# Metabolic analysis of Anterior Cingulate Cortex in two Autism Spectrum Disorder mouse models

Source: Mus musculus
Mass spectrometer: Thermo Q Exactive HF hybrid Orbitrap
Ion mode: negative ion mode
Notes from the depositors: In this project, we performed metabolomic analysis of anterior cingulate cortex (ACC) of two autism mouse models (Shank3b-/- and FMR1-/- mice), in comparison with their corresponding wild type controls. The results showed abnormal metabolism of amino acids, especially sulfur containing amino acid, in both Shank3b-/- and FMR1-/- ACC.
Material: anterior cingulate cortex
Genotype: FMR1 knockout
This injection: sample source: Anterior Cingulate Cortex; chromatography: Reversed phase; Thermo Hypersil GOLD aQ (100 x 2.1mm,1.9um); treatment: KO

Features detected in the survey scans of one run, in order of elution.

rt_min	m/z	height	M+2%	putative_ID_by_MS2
0.30	162.8940	2.0e6	-
0.30	160.8933	1.4e6	-
0.30	159.8944	1.4e6	-
0.30	156.8954	1.3e6	-
0.52	162.8940	3.3e6	-
0.52	160.9361	3.1e6	-
0.52	159.8945	2.1e6	-
0.52	156.8954	2.0e6	-
0.52	164.8960	1.3e6	-
0.52	161.8946	1.3e6	-
0.53	235.9741	2.2e8	-
0.53	234.9763	1.1e8	-
0.53	236.9718	3.8e7	-
0.53	191.9843	6.4e6	-
0.53	238.9693	5.2e6	-
0.53	177.9687	2.9e6	-
0.53	208.9507	2.3e6	-
0.53	221.9586	2.0e6	-
0.53	130.9446	1.3e6	-
0.54	115.9211	1.2e7	-
0.54	141.0174	3.3e6	-
0.54	116.9214	1.3e6	-
0.54	100.9340	1.3e6	-
0.55	271.9410	2.2e6	-
0.55	160.9360	2.2e6	-
0.55	447.9035	1.7e6	-
0.55	448.9014	1.7e6	-
0.55	101.0612	1.6e6	-
0.98	283.2651	5.6e6	-
1.05	116.9289	9.0e6	-
1.07	194.9063	1.6e6	-
1.07	338.9893	5.3e7	2	C6H13O12P2-
1.07	303.0841	1.5e7	2	spaglumic acid, C11H16N2O8 [M-H]-
1.07	285.0735	1.3e7	2	C11H13N2O7-
1.07	369.0000	5.3e6	2	C7H15O13P2-
1.07	395.9071	3.5e6	-
1.07	403.0096	2.7e6	-
1.07	399.0108	2.5e6	8	C8H17O14P2-
1.07	394.9093	2.0e6	-
1.09	191.0203	4.2e7	1	Citric acid, C6H8O7 [M-H]-
1.09	306.9613	5.5e6	-
1.09	307.9589	4.8e6	-
1.09	246.9399	3.4e6	36
1.09	111.0092	2.9e6	-	C5H3O3-
1.09	158.9396	2.4e6	-
1.09	308.9563	1.9e6	12
1.09	203.9479	1.7e6	-
1.09	294.9941	1.7e6	-
1.09	363.8788	1.6e6	-
1.11	130.0512	2.3e6	-
1.11	401.0513	1.9e6	-
1.12	275.0892	1.2e7	-	C10H15N2O7-
1.12	273.9668	1.1e7	-
1.12	184.9861	8.6e6	-
1.12	266.9010	3.5e6	-
1.12	290.9802	3.0e6	-
1.12	333.0279	2.6e6	-
1.12	284.9116	2.4e6	-
1.12	421.9888	2.4e6	-
1.12	289.9824	1.5e6	-
1.12	161.0068	1.4e6	-
1.12	219.0123	1.3e6	-
1.14	133.0147	4.0e7	1	C4H5O5-
1.14	275.0225	9.3e6	-
1.14	115.0041	6.0e6	-
1.14	166.9756	4.9e6	-
1.14	178.8849	4.2e6	-
1.14	349.0227	3.4e6	-
1.14	112.9377	3.3e6	-
1.14	268.9166	3.2e6	-
1.14	138.9712	2.7e6	-
1.14	282.9538	1.9e6	-
1.14	264.9430	1.8e6	-
1.14	434.0717	1.6e6	-
1.15	174.0410	2.9e8	1
1.15	259.0231	3.9e7	2
1.15	130.0514	1.2e7	-
1.15	168.9913	5.4e6	-
1.15	196.8953	5.0e6	-
1.15	357.0004	4.7e6	-
1.15	289.0336	4.0e6	-
1.15	156.0308	2.3e6	-	C6H6NO4-
1.15	173.0097	2.2e6	-
1.15	319.0445	2.1e6	-	C8H16O11P-
1.15	429.0209	1.8e6	-
1.15	371.0715	1.8e6	-
1.15	326.9910	1.5e6	-
1.15	344.0396	1.3e6	-
1.16	132.0306	1.0e8	1	C4H6NO4-
1.16	194.9471	1.9e7	-
1.16	176.9364	1.4e7	-
1.16	140.0123	1.1e7	-
1.16	229.0125	7.8e6	-	C5H10O8P-
1.16	216.9290	7.3e6	-
1.16	314.9063	5.7e6	-
1.16	294.0004	4.7e6	-
1.16	114.0201	3.9e6	-
1.16	237.9894	3.7e6	-
1.16	244.0234	2.6e6	-
1.16	378.9824	2.6e6	-
1.16	286.9253	2.4e6	-
1.16	329.0612	2.3e6	-
1.16	289.1162	2.0e6	-
1.16	198.9184	1.9e6	-
1.16	357.9485	1.7e6	-
1.16	330.8803	1.7e6	-
1.16	248.9694	1.6e6	-
1.16	300.0497	1.5e6	-
1.16	343.0768	1.5e6	-
1.16	599.0987	1.4e6	-
1.16	333.0602	1.3e6	-
1.16	300.9411	1.3e6	-
1.18	146.0464	1.0e8	1	C5H8NO4-
1.18	128.0358	8.7e6	-	C5H6NO3-
1.18	266.0054	5.3e6	-
1.18	251.9898	4.6e6	-
1.18	129.0198	4.0e6	-
1.18	425.0820	3.8e6	7
1.18	301.0662	3.7e6	-
1.18	242.0806	3.6e6	-
1.18	565.0492	2.7e6	-	Uridine diphosphate glucose, C15H24N2O17P2 [M-H]-
1.18	232.9030	2.5e6	-
1.18	259.9712	2.5e6	-
1.18	178.9732	2.5e6	-
1.18	280.0366	2.3e6	-	C5H16NO8P2-
1.18	287.0505	2.3e6	-
1.18	174.0840	2.2e6	-
1.18	315.0820	1.9e6	-
1.18	303.9616	1.5e6	-
1.18	281.9794	1.4e6	-
1.18	188.0570	1.3e6	-	N-acetyl-dl-glutamic acid, C7H11NO5 [M-H]-
1.19	134.8952	1.5e7	-
1.19	243.9669	6.0e6	-
1.19	136.8922	4.7e6	-
1.19	147.0305	4.3e6	-
1.19	168.0437	4.1e6	-	C4H11NO4P-
1.19	279.0276	3.1e6	-
1.19	259.9407	3.0e6	-
1.19	168.0284	2.7e6	-
1.19	413.0344	2.4e6	-
1.19	221.9851	2.0e6	-
1.19	154.9288	2.0e6	-
1.19	165.0410	1.6e6	-
1.19	379.9004	1.6e6	-
1.19	204.0050	1.5e6	-
1.19	161.0461	1.5e6	-
1.19	307.0743	1.5e6	-
1.19	363.9263	1.4e6	-
1.21	124.0078	1.3e8	4
1.21	175.0253	4.1e7	-	C6H7O6-
1.21	179.0567	1.8e7	-
1.21	215.0335	1.6e7	31
1.21	271.0048	1.3e7	8	C4H12N2NaO6S2-
1.21	239.0780	1.1e7	-
1.21	135.0304	6.2e6	-
1.21	181.9666	4.8e6	-
1.21	293.0435	3.3e6	-
1.21	249.0228	2.4e6	-
1.21	309.0175	1.8e6	-
1.21	183.9636	1.7e6	-
1.21	406.9385	1.6e6	-
1.21	295.0020	1.4e6	-
1.21	288.9754	1.3e6	-
1.21	433.9759	1.3e6	-
1.22	102.0565	9.9e6	-
1.22	286.9789	9.6e6	-
1.22	104.0358	2.7e6	-
1.22	197.9405	2.4e6	-
1.22	131.0467	1.7e6	-
1.22	203.0211	1.7e6	-
1.22	142.9992	1.4e6	-
1.22	606.0762	1.3e6	-
1.24	145.0624	4.8e7	-
1.24	292.0596	4.7e6	-
1.24	118.0515	4.1e6	-
1.24	127.0518	3.3e6	-	C5H7N2O2-
1.24	308.0335	3.3e6	11
1.24	308.0998	3.1e6	-
1.24	206.0110	2.7e6	-
1.24	313.1141	1.6e6	-
1.24	123.9822	1.4e6	-
1.25	257.0764	7.7e6	-
1.25	236.0218	5.6e6	-
1.25	269.0887	5.4e6	-
1.25	251.9959	4.2e6	9
1.25	230.0653	3.8e6	-
1.25	227.0658	2.9e6	-
1.25	146.9837	1.8e6	-
1.25	216.0496	1.7e6	-
1.25	243.0395	1.5e6	-
1.26	201.0389	4.9e7	1
1.26	217.0127	1.5e7	7
1.26	273.0504	2.9e6	7
1.27	171.0281	1.3e7	-
1.27	187.0021	4.2e6	-
1.27	184.0597	1.8e6	-
1.27	214.0704	1.7e6	-
1.27	200.0546	1.4e6	-
1.30	298.1142	2.6e6	-
1.30	293.0338	2.6e6	-
